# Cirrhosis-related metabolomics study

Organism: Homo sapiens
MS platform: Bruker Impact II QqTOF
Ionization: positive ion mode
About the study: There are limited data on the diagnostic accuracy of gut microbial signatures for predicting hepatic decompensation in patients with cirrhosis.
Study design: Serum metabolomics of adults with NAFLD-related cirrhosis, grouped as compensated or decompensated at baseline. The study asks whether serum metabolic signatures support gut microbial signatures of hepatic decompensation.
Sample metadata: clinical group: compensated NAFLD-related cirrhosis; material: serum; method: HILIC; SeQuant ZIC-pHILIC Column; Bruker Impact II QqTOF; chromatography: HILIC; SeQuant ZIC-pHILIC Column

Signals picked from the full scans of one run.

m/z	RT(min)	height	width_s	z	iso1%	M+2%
347.193	0.10	6.5e2	4	-	-	-
136.060	0.10	6.2e2	22	-	-	-
344.229	0.11	5.2e2	9	-	-	-
403.092	0.14	7.3e2	23	-	-	-
185.114	0.14	3.9e2	4	-	-	-
168.071	0.15	4.0e2	9	-	-	-
130.084	0.19	9.5e2	19	-	-	-
332.289	0.20	4.1e2	6	-	-	-
229.198	0.23	5.2e2	5	-	-	-
227.162	0.23	4.4e2	9	-	-	-
115.069	0.23	7.7e2	30	-	-	-
89.060	0.23	7.4e2	25	-	-	-
419.315	0.23	5.6e2	9	-	-	-
696.928	0.24	4.6e2	12	-	-	-
211.168	0.27	5.9e2	9	-	-	-
171.135	0.27	5.2e2	10	-	-	-
251.989	0.31	6.5e2	9	-	-	-
239.147	0.31	6.1e2	34	-	-	-
168.068	0.32	5.9e2	8	-	-	-
126.053	0.36	7.1e2	15	-	-	-
128.069	0.36	7.0e2	3	-	-	-
391.284	0.36	6.7e2	15	-	-	-
297.243	0.36	5.5e2	18	-	-	-
297.275	0.36	5.5e2	9	-	-	-
146.079	0.37	5.3e2	7	-	-	-
240.052	0.39	6.5e2	18	-	-	-
199.169	0.39	5.6e2	9	-	-	-
89.071	0.42	4.6e2	9	-	-	-
100.076	0.42	4.2e2	11	-	-	-
101.060	0.42	7.8e2	6	-	-	-
269.247	0.42	6.7e2	54	-	-	-
137.068	0.42	6.2e2	21	-	-	-
217.160	0.46	5.0e2	13	-	-	-
682.488	0.46	4.3e2	10	-	-	-
141.090	0.46	4.0e2	5	-	-	-
73.065	0.47	5.6e2	12	-	-	-
255.232	0.50	6.4e2	28	-	-	-
113.059	0.51	7.2e2	25	-	-	-
314.145	0.51	5.0e2	11	-	-	-
664.461	0.53	6.3e2	27	-	-	-
119.086	0.53	5.7e2	14	-	-	-
199.167	0.56	6.0e2	17	-	-	-
246.205	0.60	9.6e2	43	-	-	-
561.312	0.60	4.6e2	11	-	-	-
117.089	0.60	4.4e2	6	-	-	-
159.062	0.60	7.2e2	21	-	-	-
297.242	0.60	6.0e2	11	-	-	-
147.111	0.60	5.0e2	19	-	-	-
136.059	0.63	6.6e2	9	-	-	-
166.095	0.63	6.4e2	58	-	-	-
403.095	0.63	5.1e2	10	-	-	-
376.347	0.67	7.6e2	8	-	-	-
101.059	0.67	6.5e2	9	-	-	-
123.079	0.67	5.3e2	13	-	-	-
152.080	0.68	7.2e2	18	-	-	-
89.060	0.68	7.1e2	41	-	-	-
128.069	0.68	5.5e2	16	-	-	-
128.080	0.69	5.1e2	12	-	-	-
251.184	0.69	4.9e2	14	-	-	-
109.076	0.72	5.3e2	13	-	-	-
102.128	0.72	5.0e2	14	-	-	-
136.060	0.75	6.7e2	25	-	-	-
315.232	0.76	1.1e3	57	-	-	-
419.315	0.76	7.5e2	26	-	-	-
420.331	0.76	6.9e2	53	-	-	-
115.068	0.76	6.5e2	6	-	-	-
251.987	0.76	5.1e2	22	-	-	-
314.148	0.77	5.4e2	3	-	-	-
163.131	0.80	7.7e2	13	-	-	-
168.067	0.80	6.4e2	25	-	-	-
199.166	0.80	6.4e2	16	-	-	-
403.093	0.80	5.2e2	11	-	-	-
123.079	0.80	4.0e2	5	-	-	-
682.488	0.82	4.5e2	7	-	-	-
345.206	0.83	6.5e2	68	-	-	-
146.078	0.83	5.4e2	16	-	-	-
621.396	0.84	6.6e2	33	-	-	-
297.243	0.87	5.5e2	9	-	-	-
171.099	0.89	7.2e2	55	-	-	-
229.198	0.89	5.8e2	9	-	-	-
305.186	0.89	4.8e2	25	-	-	-
159.063	0.89	5.6e2	15	-	-	-
364.046	0.90	5.1e2	13	-	-	-
109.076	0.90	4.5e2	6	-	-	-
115.070	0.91	8.2e2	12	-	-	-
268.013	0.93	1.1e3	43	-	-	-
227.198	0.96	6.3e2	9	-	-	-
340.034	0.96	5.2e2	19	-	-	-
128.080	0.98	4.4e2	5	-	-	-
628.376	1.00	7.1e2	24	-	-	-
210.085	1.00	6.7e2	23	-	-	-
331.226	1.00	6.1e2	8	-	-	-
255.232	1.00	5.5e2	11	-	-	-
348.312	1.00	5.0e2	33	-	-	-
155.105	1.00	4.8e2	6	-	-	-
181.070	1.01	4.3e2	9	-	-	-
211.166	1.05	5.8e2	9	-	-	-
146.079	1.05	5.0e2	13	-	-	-
163.131	1.06	7.3e2	20	-	-	-
347.197	1.07	8.9e2	24	-	-	-
682.488	1.07	4.9e2	9	-	-	-
145.132	1.08	6.5e2	32	-	-	-
664.456	1.08	6.5e2	16	-	-	-
128.070	1.08	5.7e2	13	-	-	-
403.095	1.08	4.6e2	10	-	-	-
296.116	1.10	7.9e2	63	-	-	-
102.128	1.10	5.1e2	22	-	-	-
251.990	1.10	3.8e2	11	-	-	-
240.052	1.12	5.3e2	25	-	-	-
384.202	1.12	3.6e2	7	-	-	-
113.059	1.12	5.9e2	12	-	-	-
297.280	1.14	6.8e2	10	-	-	-
420.332	1.14	6.7e2	23	-	-	-
725.277	1.17	2.1e3	8	-	-	-
109.076	1.17	5.5e2	12	-	-	-
211.168	1.17	4.4e2	20	-	-	-
369.352	1.22	2.5e3	10	-	-	-
423.243	1.22	1.8e3	9	-	-	-
588.358	1.22	9.7e2	8	-	-	-
463.289	1.27	1.1e3	10	-	-	-
664.458	1.27	8.2e2	15	-	-	-
339.150	1.27	7.2e2	10	-	-	-
460.294	1.27	7.0e2	13	-	-	-
533.351	1.27	5.4e2	13	-	-	-
127.110	1.32	2.1e3	16	-	-	-
358.243	1.32	7.9e2	10	-	-	-
239.150	1.32	6.0e2	15	-	-	-
482.305	1.32	4.6e2	10	-	-	-
316.195	1.34	9.3e2	13	-	-	-
271.205	1.39	8.6e2	12	-	-	-
419.210	1.39	6.7e2	9	-	-	-
437.220	1.43	1.6e3	12	-	-	-
489.282	1.43	6.3e2	10	-	-	-
283.242	1.43	8.4e2	9	-	-	-
111.117	1.43	7.0e2	12	-	-	-
355.143	1.43	7.0e2	9	-	-	-
926.484	1.43	5.9e2	7	-	-	-
354.101	1.44	1.2e3	10	-	-	-
388.254	1.44	9.2e2	23	-	-	-
372.170	1.44	6.8e2	6	-	-	-
324.185	1.44	5.7e2	7	-	-	-
232.062	1.48	1.6e3	10	-	-	-
469.211	1.48	1.5e3	12	-	-	-
451.200	1.48	1.3e3	9	-	-	-
344.229	1.48	9.4e2	7	-	-	-
574.378	1.48	8.7e2	12	-	-	-
298.275	1.48	7.5e2	7	-	-	-
602.410	1.49	9.2e2	12	-	-	-
143.105	1.49	7.0e2	15	-	-	-
390.269	1.49	6.3e2	6	-	-	-
572.363	1.49	5.4e2	20	-	-	-
301.253	1.49	7.2e2	7	-	-	-
449.182	1.49	6.9e2	8	-	-	-
249.088	1.49	6.3e2	12	-	-	-
340.179	1.49	5.7e2	4	-	-	-
556.362	1.49	5.6e2	5	-	-	-
558.381	1.49	5.5e2	10	-	-	-
416.218	1.49	4.4e2	10	-	-	-
434.270	1.49	4.3e2	4	-	-	-
600.391	1.51	3.9e2	6	-	-	-
158.080	1.55	1.6e3	18	-	-	-
158.079	1.59	1.8e3	12	-	-	-
141.053	1.59	1.5e3	12	-	-	-
238.037	1.59	1.4e3	14	-	-	-
460.105	1.59	1.2e3	12	-	-	-
442.211	1.64	2.4e3	15	1	33	-
665.146	1.64	9.6e2	12	-	-	-
255.064	1.64	9.5e2	15	-	-	-
102.128	1.64	4.6e2	12	-	-	-
152.068	1.67	1.3e3	12	-	-	-
838.701	1.67	9.5e2	9	-	-	-
155.068	1.67	8.5e2	12	-	-	-
735.680	1.67	7.2e2	9	-	-	-
941.717	1.71	1.1e3	6	-	-	-
821.170	1.71	7.4e2	9	-	-	-
304.227	1.72	5.9e2	17	-	-	-
558.733	1.94	2.4e3	12	3	117	-
611.767	1.94	2.3e3	12	-	-	-
427.314	1.94	2.2e3	12	-	-	-
529.708	1.99	2.4e3	12	-	-	-
968.669	1.99	2.3e3	15	-	-	-
923.642	1.99	2.3e3	24	-	-	-
539.432	2.04	2.5e3	42	-	-	-
895.117	2.04	2.4e3	15	-	-	-
641.119	2.04	2.4e3	12	3	130	-
689.816	2.04	2.4e3	15	-	-	-
656.127	2.04	2.4e3	12	-	-	-
521.419	2.04	2.3e3	39	-	-	-
544.720	2.04	2.2e3	12	-	-	-
725.505	2.09	2.5e3	48	-	-	-
733.845	2.09	2.3e3	15	-	-	-
709.496	2.09	2.2e3	36	3	125	-
809.561	2.09	2.2e3	36	-	-	-
787.547	2.14	2.5e3	30	-	-	-
680.808	2.14	2.5e3	15	3	104	-
763.197	2.14	2.4e3	21	-	-	-
729.174	2.14	2.4e3	24	3	171	-
588.745	2.14	2.3e3	15	-	-	-
831.578	2.14	2.3e3	30	-	-	-
801.551	2.19	2.5e3	18	-	-	-
758.192	2.19	2.4e3	12	3	161	-
744.182	2.19	2.4e3	18	3	140	-
487.336	2.19	2.3e3	27	-	-	-
748.853	2.19	2.3e3	18	3	84	-
860.598	2.19	2.1e3	15	-	-	-
777.874	2.19	2.0e3	15	-	-	-
536.343	2.24	2.4e3	15	-	-	-
657.459	2.24	2.4e3	31	-	-	-
537.365	2.24	2.3e3	15	-	-	-
417.249	2.24	2.2e3	12	-	-	-
763.861	2.24	1.9e3	12	-	-	-
781.047	2.24	1.9e3	46	-	-	-
798.556	2.24	1.8e3	54	-	-	-
719.255	2.24	1.8e3	24	-	-	-
754.524	2.29	2.5e3	31	-	-	-
650.442	2.29	2.4e3	24	-	-	-
783.545	2.29	2.3e3	27	-	-	-
797.554	2.29	2.2e3	24	-	-	-
773.791	2.29	1.7e3	55	-	-	-
677.463	2.35	2.5e3	18	-	-	-
547.219	2.35	2.4e3	21	-	-	-
157.084	2.35	2.2e3	27	-	-	-
846.587	2.35	2.0e3	40	-	-	-
241.143	2.35	1.9e3	24	-	-	-
592.396	2.35	1.8e3	21	-	-	-
806.314	2.35	1.8e3	52	-	-	-
733.762	2.35	1.8e3	37	-	-	-
788.303	2.35	1.7e3	37	-	-	-
766.037	2.35	1.7e3	31	-	-	-
726.012	2.35	1.6e3	31	-	-	-
711.751	2.35	1.6e3	18	2	79	-
117.090	2.40	2.4e3	21	-	-	-
97.101	2.40	2.3e3	12	-	-	-
810.563	2.40	2.0e3	25	-	-	-
777.046	2.40	2.0e3	28	-	-	-
813.819	2.40	1.9e3	46	-	-	-
744.770	2.40	1.8e3	37	-	-	-
737.018	2.40	1.7e3	37	-	-	-
737.267	2.40	1.7e3	21	-	-	-
751.777	2.40	1.6e3	31	-	-	-
729.764	2.40	1.6e3	15	2	119	-
736.472	2.45	2.4e3	12	-	-	-
803.555	2.45	2.1e3	78	-	-	-
788.051	2.45	1.8e3	27	2	144	-
748.275	2.45	1.7e3	46	-	-	-
755.033	2.45	1.6e3	21	-	-	-
784.301	2.45	1.5e3	40	2	105	-
172.130	2.50	2.5e3	18	-	-	-
597.363	2.50	2.4e3	31	-	-	-
155.104	2.50	2.4e3	18	-	-	-
490.316	2.50	2.3e3	15	-	-	-
589.303	2.50	2.0e3	25	-	-	-
821.076	2.50	1.9e3	52	-	-	-
799.308	2.50	1.7e3	58	-	-	-
780.800	2.50	1.6e3	24	2	101	-
806.813	2.50	1.4e3	43	-	-	-
213.110	2.50	1.3e3	18	-	-	-
634.401	2.55	2.3e3	12	-	-	-
828.516	2.55	2.3e3	15	-	-	-
533.339	2.55	2.2e3	37	-	-	-
846.841	2.55	1.4e3	63	-	-	-
686.887	2.55	1.4e3	21	-	-	-
555.355	2.55	1.2e3	28	-	-	-
880.592	2.60	2.3e3	93	-	-	-
103.075	2.60	1.7e3	18	-	-	-
577.365	2.60	1.2e3	22	-	-	-
753.932	2.60	1.2e3	19	-	-	-
861.101	2.60	1.1e3	34	-	-	-
216.158	2.65	2.4e3	15	-	-	-
295.176	2.65	1.8e3	12	-	-	-
450.272	2.65	1.5e3	19	-	-	-
839.338	2.65	1.3e3	87	-	-	-
854.584	2.65	1.1e3	15	-	-	-
681.080	2.65	1.1e3	15	-	-	-
419.228	2.65	9.9e2	15	-	-	-
430.266	2.70	2.5e3	15	-	-	-
143.068	2.70	2.3e3	28	-	-	-
474.292	2.70	1.5e3	15	-	-	-
666.253	2.70	1.4e3	28	-	-	-
680.882	2.70	1.2e3	81	-	-	-
386.240	2.75	2.0e3	15	-	-	-
342.214	2.75	1.9e3	12	-	-	-
198.147	2.75	1.5e3	12	-	-	-
709.900	2.75	1.2e3	48	-	-	-
857.350	2.75	9.8e2	25	-	-	-
392.092	2.80	1.9e3	18	-	-	-
835.337	2.80	1.2e3	15	-	-	-
704.100	2.80	1.1e3	62	-	-	-
281.160	2.80	1.1e3	21	-	-	-
726.760	2.80	9.4e2	19	-	-	-
105.070	2.86	2.1e3	21	-	-	-
190.106	2.86	1.7e3	65	-	-	-
678.279	2.86	1.2e3	36	-	-	-
695.691	2.86	1.2e3	113	-	-	-
81.070	2.86	1.1e3	21	-	-	-
730.118	2.86	9.8e2	27	-	-	-
185.115	2.91	1.6e3	21	-	-	-
185.079	2.91	1.6e3	33	-	-	-
253.143	2.91	1.5e3	27	-	-	-
167.105	2.91	1.5e3	30	-	-	-
182.136	2.91	1.5e3	12	-	-	-
689.891	2.91	1.3e3	28	-	-	-
850.343	2.91	1.2e3	89	-	-	-
695.293	2.91	1.1e3	81	-	-	-
707.700	2.91	1.1e3	36	-	-	-
792.303	2.91	9.2e2	68	-	-	-
861.591	2.91	9.0e2	27	-	-	-
751.126	2.96	1.4e3	37	-	-	-
622.366	2.96	1.3e3	18	-	-	-
707.099	2.96	1.3e3	101	-	-	-
807.062	2.96	1.2e3	50	-	-	-
825.074	2.96	1.1e3	72	-	-	-
712.704	2.96	1.1e3	42	-	-	-
854.095	2.96	1.1e3	48	-	-	-
846.342	2.96	1.0e3	51	-	-	-
868.357	2.96	1.0e3	62	-	-	-
724.313	2.96	8.6e2	33	-	-	-
444.274	2.96	7.8e2	21	-	-	-
703.899	2.96	7.6e2	24	-	-	-
301.119	3.01	2.1e3	18	-	-	-
201.158	3.01	2.0e3	12	-	-	-
385.207	3.01	1.5e3	12	-	-	-
715.504	3.01	1.2e3	38	-	-	-
883.610	3.01	1.2e3	41	-	-	-
853.845	3.01	1.1e3	48	-	-	-
675.277	3.01	1.1e3	15	-	-	-
747.935	3.01	1.0e3	18	-	-	-
690.285	3.01	9.7e2	30	-	-	-
737.265	3.01	8.7e2	27	-	-	-
122.095	3.06	1.5e3	175	-	-	-
721.710	3.06	1.3e3	95	-	-	-
745.728	3.06	1.2e3	18	-	-	-
692.888	3.06	1.1e3	57	-	-	-
706.901	3.06	1.1e3	21	-	-	-
680.682	3.06	9.9e2	63	-	-	-
788.799	3.06	9.3e2	41	-	-	-
695.490	3.11	1.5e3	68	-	-	-
127.074	3.11	1.4e3	15	-	-	-
704.299	3.11	1.4e3	131	-	-	-
684.479	3.11	1.2e3	39	-	-	-
832.331	3.11	1.2e3	84	-	-	-
802.816	3.11	1.1e3	53	-	-	-
814.318	3.11	1.0e3	44	-	-	-
612.520	3.11	9.0e2	35	-	-	-
788.950	3.11	8.9e2	30	-	-	-
299.140	3.11	8.3e2	27	-	-	-
660.671	3.11	7.8e2	30	-	-	-
105.091	3.16	1.2e3	12	-	-	-
684.281	3.16	1.2e3	36	-	-	-
190.084	3.16	1.1e3	14	-	-	-
778.042	3.16	1.1e3	14	-	-	-
843.338	3.16	1.1e3	54	-	-	-
405.214	3.16	1.0e3	35	-	-	-
521.420	3.16	7.6e2	23	-	-	-
707.496	3.21	1.9e3	101	-	-	-
280.175	3.21	1.7e3	12	-	-	-
733.119	3.21	1.4e3	50	-	-	-
850.846	3.21	8.4e2	26	-	-	-
243.122	3.25	2.5e3	20	-	-	-
225.111	3.25	1.3e3	62	-	-	-
698.293	3.25	1.1e3	33	-	-	-
739.919	3.25	1.0e3	32	-	-	-
472.181	3.25	1.0e3	47	-	-	-
701.894	3.25	9.1e2	35	-	-	-
122.080	3.25	7.5e2	24	-	-	-
422.238	3.30	1.3e3	38	-	-	-
770.291	3.30	1.0e3	15	-	-	-
710.096	3.30	9.2e2	23	-	-	-
173.115	3.30	9.0e2	29	-	-	-
200.143	3.30	8.8e2	15	-	-	-
246.079	3.35	1.9e3	38	-	-	-
177.089	3.35	1.3e3	65	-	-	-
820.573	3.35	1.2e3	29	-	-	-
763.127	3.35	1.1e3	20	-	-	-
689.889	3.35	9.8e2	18	-	-	-
723.503	3.35	8.9e2	35	-	-	-
785.294	3.35	8.4e2	35	-	-	-
654.457	3.35	8.0e2	23	-	-	-
356.229	3.35	7.7e2	32	-	-	-
583.255	3.40	2.0e3	113	-	-	-
680.480	3.40	1.8e3	184	-	-	-
129.065	3.40	1.4e3	12	-	-	-
724.512	3.40	1.1e3	18	-	-	-
854.572	3.40	9.9e2	38	-	-	-
143.116	3.45	2.4e3	18	-	-	-
132.100	3.45	1.6e3	142	-	-	-
686.884	3.45	1.1e3	68	-	-	-
868.605	3.45	1.0e3	89	-	-	-
908.625	3.45	9.0e2	15	-	-	-
825.323	3.45	8.5e2	29	-	-	-
731.015	3.45	7.4e2	29	-	-	-
725.110	3.50	1.4e3	107	-	-	-
687.085	3.50	1.0e3	74	-	-	-
791.958	3.50	9.9e2	50	-	-	-
858.097	3.50	9.5e2	44	-	-	-
759.334	3.50	8.7e2	29	-	-	-
886.623	3.50	8.6e2	24	-	-	-
199.143	3.55	2.0e3	18	-	-	-
810.566	3.55	1.1e3	110	-	-	-
750.732	3.55	1.1e3	65	-	-	-
